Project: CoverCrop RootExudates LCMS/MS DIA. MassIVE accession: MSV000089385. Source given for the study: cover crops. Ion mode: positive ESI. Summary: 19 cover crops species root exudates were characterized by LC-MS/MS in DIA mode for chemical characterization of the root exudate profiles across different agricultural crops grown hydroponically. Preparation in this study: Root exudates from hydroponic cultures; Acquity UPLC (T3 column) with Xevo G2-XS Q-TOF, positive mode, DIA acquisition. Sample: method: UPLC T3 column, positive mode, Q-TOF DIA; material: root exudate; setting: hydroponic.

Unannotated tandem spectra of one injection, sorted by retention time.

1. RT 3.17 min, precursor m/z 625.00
strong (>30%): 130.0639 146.0602 156.0801 305.1570 393.2472
medium (5-30%): 91.0543 112.1122 120.0808 121.0887 129.0690 144.0806 154.0654 167.0624 174.0541 259.1073 350.1143 394.2501 396.1197

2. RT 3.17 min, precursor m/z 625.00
strong (>30%): 130.0639 146.0599 156.0801 393.2472
medium (5-30%): 91.0547 121.0891 128.0360 129.0688 144.0806 154.0656 167.0630 174.0538 199.0871 259.1070 305.1570 350.1144 394.2502 396.1195

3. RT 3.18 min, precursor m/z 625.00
strong (>30%): 130.0638 146.0602 156.0800 167.0620 259.1076 393.2473
medium (5-30%): 91.0543 112.1125 127.0458 128.0347 128.0616 129.0685 144.0802 154.0654 174.0535 199.0869 394.2503 396.1191

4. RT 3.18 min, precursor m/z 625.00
strong (>30%): 91.0543 127.0429 128.0352 129.0688 130.0644 146.0598 156.0804 167.0615 259.1073 393.2471
medium (5-30%): 112.1126 128.0595 140.0500 144.0807 154.0656 174.0541 199.0869 455.1172

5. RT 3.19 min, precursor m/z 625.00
strong (>30%): 91.0544 128.0356 129.0687 130.0645 146.0597 156.0804 167.0614 174.0544 259.1076 393.2474
medium (5-30%): 127.0398 128.0630 140.0500 144.0795 154.0655 157.0812 199.0869 455.1163

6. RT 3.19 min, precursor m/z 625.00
strong (>30%): 91.0544 128.0357 130.0641 146.0598 156.0804 167.0615
medium (5-30%): 112.1120 127.0393 128.0622 129.0690 140.0497 144.0809 154.0657 174.0539 184.0724 199.0876 259.1071 455.1157

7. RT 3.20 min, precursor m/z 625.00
strong (>30%): 128.0357 130.0637 146.0594 156.0802 167.0615
medium (5-30%): 91.0548 100.0396 112.1124 115.0544 127.0421 129.0688 140.0499 144.0804 154.0658 174.0538 228.1254 259.1078 455.1159

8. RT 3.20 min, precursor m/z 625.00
strong (>30%): 128.0355 130.0648 146.0594 156.0799 167.0611 174.0536
medium (5-30%): 82.0290 91.0545 100.0399 112.1122 115.0542 127.0409 129.0688 140.0498 154.0652 228.1252 259.1075 455.1156

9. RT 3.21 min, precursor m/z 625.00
strong (>30%): 128.0352 130.0641 146.0591 156.0802 167.0612
medium (5-30%): 82.0293 91.0545 100.0396 112.1123 127.0412 129.0686 140.0498 154.0654 174.0540 183.0913 228.1235 259.1088 455.1165

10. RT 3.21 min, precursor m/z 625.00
strong (>30%): 128.0347 146.0577 167.0610 455.1158
medium (5-30%): 82.0289 91.0546 100.0393 115.0543 127.0406 129.0680 130.0640 140.0495 156.0795 169.0781 174.0536 183.0917 228.1233 259.1074

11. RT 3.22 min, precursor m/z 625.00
strong (>30%): 128.0349 146.0560 167.0612 455.1162
medium (5-30%): 82.0291 91.0544 100.0398 115.0544 127.0408 129.0690 130.0643 140.0497 156.0799 169.0788 174.0543 228.1236 259.1075 456.1196

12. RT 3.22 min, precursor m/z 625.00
strong (>30%): 128.0347 167.0608 455.1162
medium (5-30%): 82.0290 91.0544 100.0396 112.1122 127.0404 129.0687 130.0643 140.0499 146.0493 146.0603 156.0797 168.0664 169.0790 228.1235 456.1204

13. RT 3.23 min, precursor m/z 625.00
strong (>30%): 128.0347 167.0608
medium (5-30%): 82.0289 91.0543 100.0395 109.0663 115.0541 127.0406 130.0646 140.0496 146.0495 156.0793 168.0666 169.0799 228.1234 229.1218 259.0807 455.1163

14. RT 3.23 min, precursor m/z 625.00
strong (>30%): 128.0347 167.0608
medium (5-30%): 82.0292 91.0547 100.0396 109.0665 123.0811 127.0407 130.0652 140.0497 146.0483 156.0799 168.0657 169.0806 228.1236 229.1218 251.1001 455.1166

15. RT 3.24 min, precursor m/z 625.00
strong (>30%): 128.0346 167.0608
medium (5-30%): 82.0291 91.0543 100.0396 109.0660 115.0540 123.0810 130.0649 140.0498 146.0478 156.0798 168.0666 169.0809 228.1236 229.1207 251.1009 455.1161

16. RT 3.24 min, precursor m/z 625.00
strong (>30%): 128.0347 167.0609
medium (5-30%): 82.0291 100.0397 109.0660 115.0540 123.0811 129.0377 130.0648 140.0500 146.0480 156.0797 168.0661 169.0817 191.0694 228.1236 229.1206 251.1007

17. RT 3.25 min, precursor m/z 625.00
strong (>30%): 128.0345
medium (5-30%): 82.0288 91.0541 100.0395 109.0658 115.0539 123.0811 129.0378 130.0652 140.0496 146.0479 156.0796 167.0609 169.0816 191.0689 228.1236 229.1203 251.1004

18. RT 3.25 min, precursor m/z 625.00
strong (>30%): 128.0347
medium (5-30%): 82.0290 100.0396 109.0663 115.0549 123.0813 129.0376 130.0663 140.0498 146.0479 156.0795 167.0616 169.0822 191.0694 228.1237 229.1208 251.1008 393.2462

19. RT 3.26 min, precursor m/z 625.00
strong (>30%): 128.0346
medium (5-30%): 82.0291 100.0395 109.0661 123.0811 129.0377 130.0654 146.0480 156.0795 167.0614 169.0820 184.0729 191.0696 228.1237 229.1208 251.1005 393.2465
weak (<5%): 115.0545

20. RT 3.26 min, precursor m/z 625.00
strong (>30%): 128.0346
medium (5-30%): 82.0292 100.0395 109.0663 112.1126 115.0545 123.0814 130.0644 146.0475 156.0796 167.0617 169.0819 184.0730 191.0690 228.1234 229.1211 251.1006 393.2468

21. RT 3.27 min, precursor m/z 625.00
strong (>30%): 128.0346
medium (5-30%): 82.0289 100.0396 109.0663 112.1122 115.0542 123.0810 129.0375 130.0646 146.0480 156.0794 169.0815 184.0732 191.0696 228.1233 229.1204 251.1005 393.2460

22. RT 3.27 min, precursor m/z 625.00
strong (>30%): 128.0344
medium (5-30%): 82.0290 100.0396 109.0659 115.0544 123.0807 129.0374 130.0646 146.0478 147.0519 156.0796 169.0814 191.0688 228.1232 229.1200 251.1003 393.2461
weak (<5%): 112.1122

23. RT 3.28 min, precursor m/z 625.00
strong (>30%): 128.0346 169.0818
medium (5-30%): 82.0290 100.0397 109.0658 115.0545 123.0810 129.0371 130.0644 146.0481 147.0522 156.0797 191.0688 228.1236 229.1197 251.1004 393.2461
weak (<5%): 479.2115

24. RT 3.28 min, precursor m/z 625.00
strong (>30%): 128.0345 169.0825
medium (5-30%): 82.0289 100.0395 109.0656 115.0545 123.0807 129.0372 130.0645 146.0469 147.0523 156.0798 191.0683 228.1230 229.1195 251.1003 393.2467 479.2106

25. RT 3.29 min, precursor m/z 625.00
strong (>30%): 128.0346
medium (5-30%): 82.0290 100.0395 109.0658 123.0812 129.0373 130.0638 146.0465 147.0520 156.0799 169.0831 191.0691 228.1233 229.1196 251.1005 393.2470 479.2109
weak (<5%): 110.0238

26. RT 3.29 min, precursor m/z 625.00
strong (>30%): 128.0348
medium (5-30%): 82.0290 100.0396 109.0660 123.0812 129.0374 130.0645 146.0465 156.0799 169.0833 191.0691 228.1235 229.1204 251.1006 393.2472
weak (<5%): 110.0240 128.1493

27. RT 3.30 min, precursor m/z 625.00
strong (>30%): 128.0347
medium (5-30%): 82.0291 100.0397 109.0663 129.0375 130.0643 146.0467 156.0799 169.0829 228.1235 229.1216 251.1005 393.2470
weak (<5%): 110.0238 128.1491 363.1623

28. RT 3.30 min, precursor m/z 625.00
strong (>30%): 128.0346
medium (5-30%): 82.0290 100.0396 129.0376 130.0644 146.0466 156.0801 169.0823 228.1234 363.1624 393.2466
weak (<5%): 128.1491 229.1240

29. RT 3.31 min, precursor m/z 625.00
strong (>30%): 128.0345
medium (5-30%): 82.0289 91.0543 100.0396 129.0372 130.0645 146.0470 156.0799 228.1232 349.1825 363.1621
weak (<5%): 129.0689 169.0806 393.2454

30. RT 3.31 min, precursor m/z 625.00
strong (>30%): 128.0345
medium (5-30%): 82.0290 91.0542 100.0395 112.1122 129.0374 129.0690 130.0645 146.0480 146.0602 154.0654 156.0796 157.0789 199.0866 228.1233 259.1080 349.1826 363.1619

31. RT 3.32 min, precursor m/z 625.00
strong (>30%): 128.0347 156.0797 349.1831
medium (5-30%): 82.0292 91.0544 100.0394 112.1122 128.0632 129.0686 130.0641 144.0806 146.0535 154.0652 157.0791 199.0873 228.1236 259.1087 363.1624

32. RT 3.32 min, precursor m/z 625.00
strong (>30%): 128.0348 130.0649 146.0560 156.0798 349.1831
medium (5-30%): 82.0290 91.0544 100.0397 112.1123 128.0627 129.0686 144.0805 154.0653 157.0792 199.0870 228.1238 259.1082 363.1626

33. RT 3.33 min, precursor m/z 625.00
strong (>30%): 128.0350 130.0649 146.0584 156.0796 349.1827
medium (5-30%): 91.0544 100.0395 112.1120 128.0619 129.0685 144.0803 154.0650 157.0792 171.0919 199.0873 259.1088 350.1874 363.1623

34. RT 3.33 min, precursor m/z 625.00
strong (>30%): 128.0354 130.0647 146.0593 156.0800 349.1835
medium (5-30%): 91.0544 112.1122 128.0621 129.0690 144.0802 154.0652 157.0792 172.1032 174.0526 199.0870 259.1085 350.1876 363.1625

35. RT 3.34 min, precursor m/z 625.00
strong (>30%): 130.0651 146.0598 156.0800 349.1833
medium (5-30%): 91.0544 128.0357 128.0624 129.0690 144.0805 154.0653 157.0802 171.0929 174.0522 184.0720 199.0871 259.1081 350.1871 363.1620

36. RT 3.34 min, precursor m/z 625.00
strong (>30%): 130.0654 146.0598 156.0801 349.1833
medium (5-30%): 128.0354 128.0600 129.0689 144.0806 154.0652 157.0807 171.0930 172.1038 174.0530 184.0710 199.0872 259.1078 350.1874 363.1617

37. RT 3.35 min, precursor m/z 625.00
strong (>30%): 129.0687 130.0654 146.0600 156.0801 349.1833
medium (5-30%): 127.0543 128.0353 128.0607 144.0806 154.0653 157.0812 171.0923 172.1018 174.0532 199.0872 259.1076 350.1870 363.1617

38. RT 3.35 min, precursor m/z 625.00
strong (>30%): 129.0691 130.0657 156.0803 349.1837
medium (5-30%): 127.0543 128.0599 144.0809 146.0600 154.0655 157.0815 170.0969 171.0927 172.1012 173.1076 199.0876 259.1084 303.0979 350.1878

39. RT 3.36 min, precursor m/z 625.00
strong (>30%): 129.0691 130.0657 156.0801 349.1835
medium (5-30%): 127.0543 128.0597 144.0806 146.0596 154.0653 157.0812 171.0923 172.1000 173.1067 184.0705 199.0874 259.1077 303.0979 350.1875

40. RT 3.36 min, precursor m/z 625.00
strong (>30%): 130.0656 156.0803 349.1834
medium (5-30%): 127.0539 128.0604 129.0691 144.0806 146.0598 154.0652 157.0807 171.0925 172.0990 173.1069 184.0710 199.0877 259.1080 303.0975 350.1879

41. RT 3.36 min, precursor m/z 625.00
strong (>30%): 130.0654 156.0804 349.1833
medium (5-30%): 127.0538 128.0349 128.0602 129.0686 144.0805 154.0651 157.0792 171.0923 173.1072 184.0709 199.0876 259.0705 259.1086 350.1874 363.1618

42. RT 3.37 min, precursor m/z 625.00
strong (>30%): 349.1833
medium (5-30%): 128.0358 128.0594 129.0686 130.0654 143.0727 144.0804 154.0650 156.0799 157.0781 171.0921 184.0729 191.0774 199.0883 259.0717 259.1085 350.1869 363.1615

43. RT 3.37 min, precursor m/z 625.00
strong (>30%): 349.1832
medium (5-30%): 128.0353 129.0684 130.0650 143.0738 144.0803 154.0647 156.0800 157.0772 184.0739 191.0778 199.0898 259.0717 259.1097 350.1872 363.1617
weak (<5%): 91.0545 365.1575

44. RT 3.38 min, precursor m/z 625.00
strong (>30%): 349.1833
medium (5-30%): 128.0354 130.0652 143.0739 144.0806 154.0652 156.0799 157.0769 184.0746 191.0789 199.0918 259.0718 347.1211 350.1875 363.1625
weak (<5%): 129.0683 203.0819 259.1105

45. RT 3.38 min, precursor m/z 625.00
strong (>30%): 349.1833
medium (5-30%): 128.0361 130.0648 143.0734 144.0803 156.0798 157.0766 191.0784 347.1213 350.1873 363.1629
weak (<5%): 91.0543 154.0643 184.0744 199.0925 225.0676 259.0717 365.1577

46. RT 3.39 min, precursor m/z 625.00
strong (>30%): 349.1831
medium (5-30%): 91.0545 128.0351 130.0646 143.0739 144.0801 156.0798 157.0762 191.0785 347.1214 350.1871 363.1625
weak (<5%): 154.0652 184.0747 199.0953 259.1080 365.1577 377.1439

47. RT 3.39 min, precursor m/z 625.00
strong (>30%): 349.1834
medium (5-30%): 91.0546 128.0357 130.0647 143.0736 144.0804 156.0799 157.0775 191.0785 347.1213 350.1872 363.1627
weak (<5%): 154.0647 199.0943 259.1077 305.1570 365.1589 377.1448

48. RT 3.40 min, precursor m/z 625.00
strong (>30%): 349.1833
medium (5-30%): 130.0648 156.0799 191.0784 347.1214 350.1873 363.1625
weak (<5%): 133.0860 144.0805 259.1077 305.1570 365.1590

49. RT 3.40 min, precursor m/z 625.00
strong (>30%): 349.1837
medium (5-30%): 130.0647 191.0792 347.1214 350.1872 363.1623
weak (<5%): 133.0864 156.0800 365.1577

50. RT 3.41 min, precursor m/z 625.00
strong (>30%): 349.1833
medium (5-30%): 191.0797 347.1215 350.1888 363.1624 365.1579
weak (<5%): 130.0646 133.0862 156.0801

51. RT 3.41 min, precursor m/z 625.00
strong (>30%): 349.1833
medium (5-30%): 130.0646 191.0798 347.1215 350.1868
weak (<5%): 156.0793 363.1621 365.1572

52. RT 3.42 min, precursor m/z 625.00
strong (>30%): 349.1834
medium (5-30%): 130.0652 143.0736 156.0800 191.0801 347.1218 350.1872
weak (<5%): 144.0805 365.1580

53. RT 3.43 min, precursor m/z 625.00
strong (>30%): 191.0798 349.1833
medium (5-30%): 91.0544 112.1122 128.0357 130.0648 135.0885 143.0734 144.0803 154.0642 156.0797 243.0875 259.1080 307.1292 325.1397 347.1213 350.1871 377.1456

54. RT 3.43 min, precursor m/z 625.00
strong (>30%): 191.0799 243.0881 347.1219 349.1832 377.1454
medium (5-30%): 91.0543 115.0545 128.0358 130.0653 135.0876 143.0733 144.0800 154.0640 156.0796 307.1284 325.1393 350.1869 394.2297

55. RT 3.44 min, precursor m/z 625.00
strong (>30%): 191.0806 347.1221 349.1834
medium (5-30%): 91.0546 112.1124 115.0542 128.0358 130.0650 143.0736 144.0809 154.0624 156.0807 243.0880 307.1299 313.0959 325.1398 377.1457 394.2309

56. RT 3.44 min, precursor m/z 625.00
strong (>30%): 191.0810 347.1217
medium (5-30%): 91.0545 112.1123 130.0647 143.0738 144.0805 154.0649 156.0786 192.0847 243.0878 307.1298 313.0956 325.1397 348.1250 377.1466 394.2307 561.3371

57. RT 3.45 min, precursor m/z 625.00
strong (>30%): 191.0810 347.1215
medium (5-30%): 91.0544 112.1120 115.0544 130.0644 143.0734 144.0809 145.0785 154.0654 156.0802 173.0710 175.0856 192.0853 307.1294 325.1391 348.1252 394.2307

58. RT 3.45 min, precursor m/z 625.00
strong (>30%): 191.0808 347.1214
medium (5-30%): 91.0544 112.1122 115.0544 130.0640 143.0734 144.0802 145.0777 154.0652 156.0801 173.0715 175.0857 192.0840 307.1288 325.1396 348.1250 394.2307

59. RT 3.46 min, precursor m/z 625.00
strong (>30%): 143.0734 144.0802 191.0803 347.1214
medium (5-30%): 91.0541 112.1124 115.0545 130.0640 145.0788 154.0653 156.0800 173.0721 192.0841 218.0820 307.1293 325.1397 348.1248 394.2301

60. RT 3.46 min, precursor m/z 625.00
strong (>30%): 130.0645 143.0733 144.0804 191.0791 347.1218
medium (5-30%): 91.0545 112.1120 115.0545 128.0574 129.0684 154.0650 156.0805 172.0746 218.0819 307.1298 313.0942 325.1398 394.2308

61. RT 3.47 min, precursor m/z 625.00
strong (>30%): 91.0541 115.0543 130.0646 143.0734 144.0801 154.0657 156.0801 191.0769 347.1220 394.2306
medium (5-30%): 112.1125 120.0811 121.0889 129.0680 172.0760 218.0820 313.0944 328.1187

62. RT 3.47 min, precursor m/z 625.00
strong (>30%): 91.0544 112.1125 115.0542 120.0812 121.0889 130.0644 143.0734 144.0798 154.0656 156.0807 191.0745 313.0951 328.1186 394.2311
medium (5-30%): 129.0683 172.0749 433.2044 539.2665

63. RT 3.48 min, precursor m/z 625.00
strong (>30%): 91.0543 112.1124 115.0543 120.0810 121.0887 128.0357 130.0643 143.0735 144.0800 154.0654 156.0800 184.0736 191.0725 313.0946 328.1185 394.2310 433.2048 539.2666

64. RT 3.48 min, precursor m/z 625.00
strong (>30%): 91.0545 112.1124 115.0544 120.0813 121.0887 130.0641 143.0740 144.0799 154.0660 156.0806 184.0744 191.0715 313.0948 328.1185 394.2311 433.2046 539.2667
medium (5-30%): 108.0812

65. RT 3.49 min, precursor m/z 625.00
strong (>30%): 91.0542 96.0452 115.0544 120.0813 121.0884 130.0640 143.0743 144.0800 156.0800 184.0738 191.0713 313.0951 328.1191 394.2314 433.2045 539.2660
medium (5-30%): 108.0810 112.1124

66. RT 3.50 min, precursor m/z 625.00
strong (>30%): 130.0640 144.0801 156.0803 191.0710 394.2314
medium (5-30%): 91.0546 96.0449 115.0546 120.0810 128.0621 129.0688 143.0737 154.0655 184.0734 255.0661 395.2336 433.2041 539.2678

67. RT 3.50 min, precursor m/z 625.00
strong (>30%): 130.0647 144.0804 156.0805 191.0714 394.2317
medium (5-30%): 91.0544 95.0861 115.0544 120.0811 128.0613 129.0688 143.0742 154.0660 159.0908 184.0743 259.1079 433.2046 539.2676

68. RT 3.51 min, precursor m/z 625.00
strong (>30%): 91.0544 95.0858 115.0545 120.0812 129.0688 130.0644 144.0805 154.0659 156.0811 191.0708 259.1084 394.2316 433.2050
medium (5-30%): 107.0502 143.0738 184.0739 223.0875 255.0670

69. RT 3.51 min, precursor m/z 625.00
strong (>30%): 91.0544 95.0855 115.0543 120.0810 128.0584 129.0683 130.0643 143.0739 144.0800 154.0662 156.0801 184.0739 191.0712 223.0875 255.0667 259.1075 394.2312 433.2043

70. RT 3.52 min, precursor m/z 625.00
strong (>30%): 91.0544 95.0856 112.1126 115.0544 120.0810 128.0553 129.0689 130.0641 143.0743 144.0797 154.0662 156.0806 191.0711 223.0875 255.0665 394.2311 433.2053 539.2674

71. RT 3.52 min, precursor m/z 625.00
strong (>30%): 77.0390 91.0543 103.0544 112.1120 115.0541 120.0809 129.0691 130.0643 134.0602 144.0804 156.0806 191.0705 223.0874 255.0648 394.2311 433.2048 539.2675
medium (5-30%): 506.3322

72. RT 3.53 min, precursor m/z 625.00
strong (>30%): 91.0545 103.0543 112.1124 115.0544 120.0810 128.0501 130.0649 144.0804 156.0801 191.0710 223.0871 255.0644 287.1110 394.2311 433.2047 539.2680
medium (5-30%): 134.0605 407.1883

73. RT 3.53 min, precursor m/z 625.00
strong (>30%): 91.0546 103.0542 112.1123 115.0543 120.0812 128.0535 130.0648 156.0805 191.0711 223.0874 287.1108 394.2310 407.1890 433.2053 539.2682
medium (5-30%): 181.0755 255.0654 506.3319

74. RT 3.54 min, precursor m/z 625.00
strong (>30%): 91.0546 103.0545 115.0542 120.0812 128.0522 130.0641 191.0714 223.0874 255.0621 287.1104 394.2312 407.1886 433.2047
medium (5-30%): 112.1131 146.0609 156.0797 506.3317 539.2668
